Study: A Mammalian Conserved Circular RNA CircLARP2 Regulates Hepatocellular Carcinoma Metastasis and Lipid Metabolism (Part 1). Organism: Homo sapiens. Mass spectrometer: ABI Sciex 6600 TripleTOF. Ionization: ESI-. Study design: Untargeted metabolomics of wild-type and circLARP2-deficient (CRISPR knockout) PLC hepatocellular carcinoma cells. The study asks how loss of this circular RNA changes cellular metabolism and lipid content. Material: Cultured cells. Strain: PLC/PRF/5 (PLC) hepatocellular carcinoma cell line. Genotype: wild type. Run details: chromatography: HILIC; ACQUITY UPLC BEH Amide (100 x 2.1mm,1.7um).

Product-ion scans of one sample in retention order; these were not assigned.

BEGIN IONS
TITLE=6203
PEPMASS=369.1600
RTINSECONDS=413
134.045 21
145.099 62
158.133 21
202.114 28
215.151 93
257.160 21
301.157 100
331.160 21
339.152 21
351.144 21
END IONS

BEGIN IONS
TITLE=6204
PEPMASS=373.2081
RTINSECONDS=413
59.011 33
61.991 33
114.018 33
125.042 33
145.097 100
166.092 100
258.177 67
301.145 67
338.164 67
339.144 67
END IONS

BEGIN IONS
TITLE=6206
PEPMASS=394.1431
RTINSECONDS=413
59.013 33
89.025 67
99.059 33
119.034 67
143.046 67
154.065 67
173.052 67
214.982 67
225.105 100
239.065 67
END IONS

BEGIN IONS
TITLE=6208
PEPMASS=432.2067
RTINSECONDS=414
115.050 33
145.056 33
145.095 33
146.043 33
154.058 33
162.078 33
168.073 33
206.065 100
358.162 100
388.174 67
END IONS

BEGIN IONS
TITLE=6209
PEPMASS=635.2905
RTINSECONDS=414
78.958 9
126.026 9
135.049 9
145.056 9
259.016 9
268.997 9
318.104 9
328.043 9
591.273 37
635.285 100
END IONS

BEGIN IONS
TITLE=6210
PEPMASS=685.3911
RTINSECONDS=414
271.114 1
355.203 1
375.043 3
383.229 3
635.288 3
655.366 20
655.402 6
656.363 3
667.356 3
685.390 100
END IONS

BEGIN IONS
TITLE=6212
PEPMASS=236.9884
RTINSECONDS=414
43.000 50
115.000 25
120.977 50
138.990 100
158.959 25
174.968 50
END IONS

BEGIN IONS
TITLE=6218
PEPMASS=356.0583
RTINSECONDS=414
58.029 3
74.027 11
99.057 32
100.003 3
131.046 3
143.044 100
144.048 9
175.022 7
177.034 84
178.033 4
END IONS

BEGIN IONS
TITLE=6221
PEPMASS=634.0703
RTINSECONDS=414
78.962 11
134.053 9
158.925 6
171.039 6
211.000 9
214.990 6
305.015 9
328.030 6
499.013 9
634.067 100
END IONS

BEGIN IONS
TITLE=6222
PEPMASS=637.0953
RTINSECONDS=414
134.042 6
199.012 6
239.063 11
259.025 6
346.042 6
375.035 100
634.039 11
634.092 11
635.065 11
637.092 11
END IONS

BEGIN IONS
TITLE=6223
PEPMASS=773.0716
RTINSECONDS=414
375.038 100
END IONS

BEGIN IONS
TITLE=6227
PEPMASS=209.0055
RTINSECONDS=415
93.035 100
116.071 100
END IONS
